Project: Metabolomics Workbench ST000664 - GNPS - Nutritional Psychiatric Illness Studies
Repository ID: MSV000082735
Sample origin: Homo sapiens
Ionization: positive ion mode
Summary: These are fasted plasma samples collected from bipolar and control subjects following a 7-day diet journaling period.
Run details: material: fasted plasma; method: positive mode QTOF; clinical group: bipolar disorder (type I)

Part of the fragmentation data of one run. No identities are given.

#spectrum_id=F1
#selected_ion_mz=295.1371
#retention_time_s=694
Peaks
- 116.9685; 57
- 134.9791; 6
- 152.9890; 2
- 195.0362; 100
- 196.0398; 4
- 237.0834; 99
- 295.1374; 4

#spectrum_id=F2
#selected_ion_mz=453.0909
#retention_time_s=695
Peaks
- 217.0178; 30
- 259.0633; 100
- 453.0912; 28

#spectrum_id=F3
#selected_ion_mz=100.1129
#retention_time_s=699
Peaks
- 53.0420; 4
- 55.0575; 100
- 83.0873; 80
- 100.1131; 65

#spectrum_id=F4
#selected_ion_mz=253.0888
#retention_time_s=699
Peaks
- 59.0635; 42
- 88.9374; 3
- 114.9519; 3
- 116.9684; 75
- 134.9791; 7
- 152.9883; 3
- 193.0031; 3
- 195.0364; 100
- 253.0892; 10

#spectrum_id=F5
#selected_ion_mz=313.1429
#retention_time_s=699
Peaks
- 59.0628; 10
- 91.0549; 98
- 105.0295; 13
- 116.9673; 3
- 118.1225; 3
- 133.9829; 6
- 149.0243; 100
- 205.0838; 38
- 226.9894; 7
- 253.0496; 7
- 256.1103; 12
- 269.0328; 8
- 269.0464; 5
- 271.9327; 11
- 284.0945; 14
- 295.0876; 15
- 295.1155; 7
- 296.1992; 11

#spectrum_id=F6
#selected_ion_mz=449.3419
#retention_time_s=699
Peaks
- 59.0624; 79
- 116.9654; 13
- 129.0700; 5
- 185.0429; 6
- 195.0360; 38
- 196.0338; 6
- 196.0499; 12
- 197.0372; 4
- 217.0264; 7
- 238.9816; 9
- 239.0017; 9
- 253.0882; 9
- 254.9867; 5
- 285.0515; 10
- 306.9358; 3
- 388.9408; 23
- 391.1163; 6
- 449.3446; 100

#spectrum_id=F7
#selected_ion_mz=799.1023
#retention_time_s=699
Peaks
- 217.0176; 58
- 393.0386; 3
- 411.0455; 100
- 587.0598; 4
- 605.0711; 31
- 799.1002; 17

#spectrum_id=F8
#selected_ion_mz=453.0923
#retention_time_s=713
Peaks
- 217.0179; 27
- 259.0632; 100
- 453.0935; 29

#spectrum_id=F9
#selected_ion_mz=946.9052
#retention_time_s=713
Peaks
- 575.5046; 13
- 577.5172; 4
- 603.5305; 11
- 645.6101; 6
- 645.6306; 3
- 647.6313; 100
- 649.6483; 41
- 673.6446; 49
- 675.6619; 15
- 782.8493; 2
- 808.6024; 2
- 929.8680; 11
- 929.9053; 5
- 946.9102; 98

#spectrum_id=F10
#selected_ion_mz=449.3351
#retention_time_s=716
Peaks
- 59.0629; 100
- 116.9690; 7
- 195.0358; 38
- 196.0409; 9
- 197.0443; 7
- 232.9852; 6
- 238.9982; 8
- 253.0899; 8
- 254.0915; 6
- 254.9758; 6
- 255.0968; 9
- 278.9856; 6
- 293.0000; 5
- 361.0311; 10
- 368.3325; 12
- 387.0860; 10
- 388.9808; 7
- 389.0343; 6

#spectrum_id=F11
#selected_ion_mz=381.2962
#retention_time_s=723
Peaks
- 195.0352; 3
- 217.0168; 7
- 219.8798; 2
- 238.9994; 100
- 260.9583; 10
- 262.9867; 2
- 303.9732; 10
- 320.9563; 6
- 321.0031; 72
- 363.9948; 2
- 381.2986; 61

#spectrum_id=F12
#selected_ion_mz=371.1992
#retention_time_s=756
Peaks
- 59.0629; 14
- 116.9686; 52
- 118.9842; 2
- 129.0550; 2
- 134.9784; 5
- 159.0153; 2
- 184.8568; 4
- 195.0361; 100
- 232.9833; 3
- 268.2631; 3
- 268.9505; 10
- 293.0057; 2
- 295.0006; 2
- 310.9977; 14
- 329.0072; 27
- 353.0420; 7
- 354.3774; 3

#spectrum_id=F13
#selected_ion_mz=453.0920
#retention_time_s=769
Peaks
- 217.0178; 30
- 259.0642; 100
- 453.0932; 29

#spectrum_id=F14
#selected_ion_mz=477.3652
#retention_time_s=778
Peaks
- 59.0625; 31
- 195.0352; 26
- 217.0189; 26
- 223.0224; 15
- 269.0341; 10
- 283.2234; 8
- 314.9872; 15
- 345.0945; 9
- 356.9314; 8
- 357.0028; 8
- 365.1223; 8
- 372.9895; 7
- 416.9894; 15
- 417.0529; 53
- 442.3316; 8
- 460.2627; 7
- 460.2861; 9
- 477.3648; 100

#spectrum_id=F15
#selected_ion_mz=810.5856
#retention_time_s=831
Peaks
- 184.0726; 11
- 523.4794; 1
- 537.4867; 7
- 551.5048; 3
- 565.5080; 1
- 565.5378; 1
- 627.5377; 1
- 725.5474; 1
- 751.5024; 1
- 793.5247; 1
- 810.5932; 100

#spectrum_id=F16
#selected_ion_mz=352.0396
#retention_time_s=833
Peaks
- 59.0630; 4
- 146.8725; 22
- 148.8881; 24
- 195.0323; 4
- 232.9222; 5
- 232.9827; 100
- 237.0882; 2
- 250.9921; 15
- 266.8923; 2
- 292.0222; 7
- 293.0036; 73
- 311.0121; 13
- 335.2815; 4
- 352.0399; 14

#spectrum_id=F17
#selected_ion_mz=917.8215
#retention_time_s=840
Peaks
- 59.0630; 6
- 613.8911; 2
- 613.9238; 1
- 723.6146; 2
- 773.5204; 1
- 822.4904; 2
- 832.5511; 1
- 832.5918; 2
- 864.5342; 2
- 882.5705; 1
- 882.5873; 1
- 917.8229; 100

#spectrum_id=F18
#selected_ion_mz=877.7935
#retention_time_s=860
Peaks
- 59.0621; 1
- 575.5000; 1
- 576.5036; 2
- 577.5160; 17
- 578.5229; 33
- 579.5325; 1
- 580.5361; 1
- 603.5355; 9
- 604.5357; 20
- 817.5562; 4
- 874.9114; 1
- 877.7961; 100

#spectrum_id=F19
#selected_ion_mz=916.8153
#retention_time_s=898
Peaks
- 59.0629; 5
- 253.0904; 2
- 617.5072; 3
- 722.4728; 4
- 722.5184; 4
- 749.4445; 1
- 821.4744; 8
- 834.5917; 2
- 839.4690; 1
- 851.4907; 1
- 851.5259; 2
- 881.5344; 1
- 881.5602; 3
- 916.8069; 100

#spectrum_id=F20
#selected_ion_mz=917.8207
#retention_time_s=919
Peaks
- 59.0625; 5
- 723.4918; 1
- 822.4438; 1
- 822.4812; 2
- 832.5799; 1
- 882.5618; 1
- 917.8197; 100

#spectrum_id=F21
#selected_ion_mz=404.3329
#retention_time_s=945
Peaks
- 59.0629; 8
- 214.9563; 4
- 223.0671; 3
- 238.9962; 3
- 240.0020; 4
- 277.9903; 2
- 283.9128; 2
- 299.9964; 4
- 341.3024; 8
- 343.9672; 6
- 344.0461; 2
- 344.1146; 2
- 363.0782; 6
- 369.2988; 100
- 386.3470; 2
- 387.2089; 2
- 387.3168; 12
- 404.3383; 40

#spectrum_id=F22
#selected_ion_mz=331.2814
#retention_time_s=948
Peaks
- 91.0548; 70
- 92.0575; 45
- 98.9830; 16
- 104.9904; 18
- 149.0243; 100
- 150.0268; 72
- 205.0852; 26
- 206.0939; 18
- 210.9865; 51
- 211.0618; 16
- 248.9619; 24
- 262.9816; 33
- 270.9304; 16
- 273.0151; 26
- 296.2242; 22
- 301.1745; 18
- 313.2754; 19
- 314.1447; 52

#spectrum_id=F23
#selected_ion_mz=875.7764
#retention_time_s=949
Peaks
- 195.0379; 2
- 575.4983; 12
- 576.5049; 21
- 577.5212; 7
- 578.5200; 13
- 601.5150; 11
- 602.5190; 23
- 603.5335; 2
- 604.5333; 4
- 604.5575; 2
- 681.5872; 3
- 797.8175; 2
- 808.5608; 2
- 815.4075; 3
- 815.4827; 3
- 815.6519; 2
- 815.8549; 2
- 875.7832; 100

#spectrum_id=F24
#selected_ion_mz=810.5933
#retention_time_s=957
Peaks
- 59.0620; 1
- 184.0732; 11
- 523.4748; 2
- 537.4850; 7
- 551.5004; 4
- 565.5167; 1
- 725.5858; 1
- 750.2749; 1
- 751.5238; 1
- 751.5728; 1
- 775.6064; 1
- 793.5137; 1
- 807.9906; 1
- 810.5916; 100

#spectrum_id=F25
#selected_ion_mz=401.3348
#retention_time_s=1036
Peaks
- 59.0630; 7
- 196.9536; 3
- 214.9550; 4
- 239.0008; 6
- 240.2344; 3
- 256.9689; 3
- 258.9610; 4
- 259.0651; 12
- 280.9368; 10
- 281.0497; 3
- 289.0661; 4
- 296.9553; 20
- 338.9686; 4
- 340.9709; 19
- 341.0909; 12
- 343.0836; 7
- 383.3267; 9
- 401.3404; 100

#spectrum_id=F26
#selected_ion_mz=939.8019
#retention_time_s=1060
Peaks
- 59.0634; 3
- 745.6043; 3
- 939.8049; 100

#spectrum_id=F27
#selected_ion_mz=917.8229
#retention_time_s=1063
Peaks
- 59.0627; 7
- 723.6078; 1
- 857.8477; 1
- 917.8204; 100

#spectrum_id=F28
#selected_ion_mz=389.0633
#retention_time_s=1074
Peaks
- 116.9683; 30
- 134.9788; 4
- 195.0364; 100
- 371.0544; 21
- 389.0654; 7

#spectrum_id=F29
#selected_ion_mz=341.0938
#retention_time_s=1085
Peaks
- 158.9043; 13
- 158.9949; 10
- 160.9896; 7
- 176.9315; 6
- 196.9490; 12
- 214.9487; 11
- 216.9569; 12
- 218.9561; 6
- 219.0203; 8
- 220.9434; 21
- 221.0164; 15
- 229.0497; 6
- 258.9381; 14
- 258.9730; 7
- 260.9575; 20
- 296.9735; 6
- 324.2122; 6
- 341.0945; 100

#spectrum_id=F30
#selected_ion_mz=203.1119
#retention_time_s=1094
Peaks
- 59.0631; 4
- 82.9989; 77
- 95.0600; 3
- 101.0088; 100
- 101.9713; 8
- 102.0083; 3
- 102.9643; 8
- 111.0039; 11
- 119.0192; 10
- 125.0207; 5
- 125.0688; 5
- 143.0191; 24
- 143.0534; 55
- 161.0334; 10
- 161.0644; 16
- 161.9975; 4
- 167.0831; 7
- 185.0915; 5

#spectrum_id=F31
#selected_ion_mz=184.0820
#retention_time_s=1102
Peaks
- 82.9990; 100
- 101.0089; 64
- 111.0045; 12
- 119.0185; 5
- 124.0247; 58
- 125.1070; 4
- 142.0347; 4
- 143.0182; 9
- 143.0552; 37
- 161.0662; 8
- 184.0833; 14

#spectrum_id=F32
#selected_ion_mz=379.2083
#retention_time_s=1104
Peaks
- 98.9755; 2
- 154.9312; 10
- 172.9434; 6
- 196.9432; 12
- 198.9599; 3
- 214.9530; 100
- 232.9620; 5
- 256.9641; 24
- 256.9995; 12
- 257.9643; 5
- 258.9641; 39
- 260.9555; 3
- 274.9770; 2
- 275.0093; 8
- 276.9668; 5
- 319.0031; 9

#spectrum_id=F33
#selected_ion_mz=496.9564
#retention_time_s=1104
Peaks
- 216.9495; 4
- 256.9639; 52
- 290.9182; 5
- 316.9787; 5
- 332.9286; 100
- 338.9711; 52
- 339.0055; 6
- 374.9447; 28
- 374.9803; 18
- 376.9544; 18
- 377.0005; 8
- 378.0508; 8
- 395.0409; 6
- 414.9406; 17
- 414.9570; 8
- 415.0002; 15
- 436.9916; 6
- 496.9619; 9

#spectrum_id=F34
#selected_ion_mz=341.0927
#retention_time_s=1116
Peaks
- 59.0620; 3
- 98.9757; 7
- 152.0626; 5
- 154.9294; 4
- 158.9949; 7
- 165.0699; 2
- 172.9441; 2
- 214.9545; 14
- 219.0207; 4
- 220.9448; 9
- 228.0954; 4
- 229.0441; 6
- 247.0479; 2
- 258.9658; 8
- 280.9164; 2
- 280.9392; 3
- 296.9559; 16
- 341.0951; 100

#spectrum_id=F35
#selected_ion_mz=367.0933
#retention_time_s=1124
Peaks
- 59.0627; 65
- 195.0344; 4
- 263.0175; 8
- 280.0960; 6
- 309.0407; 100
- 340.0828; 8
- 367.0928; 76

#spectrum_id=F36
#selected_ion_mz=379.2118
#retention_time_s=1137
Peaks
- 98.9754; 3
- 149.0240; 3
- 154.9328; 9
- 172.9440; 8
- 196.9435; 11
- 198.9588; 2
- 214.9536; 100
- 232.9653; 8
- 256.9651; 22
- 257.0004; 12
- 257.9679; 4
- 258.9629; 34
- 274.9729; 3
- 275.0116; 7
- 276.9707; 5
- 280.0980; 3
- 318.9633; 2
- 319.0020; 7

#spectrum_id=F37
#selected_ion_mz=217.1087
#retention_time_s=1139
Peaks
- 54.9879; 5
- 56.9686; 4
- 71.9540; 5
- 97.9923; 3
- 98.9762; 100
- 114.9172; 3
- 118.0859; 2
- 128.0631; 3
- 155.0676; 2
- 157.0193; 23
- 158.0129; 58
- 173.0810; 4
- 175.0298; 2
- 175.9866; 4
- 200.1350; 2
- 217.1065; 38
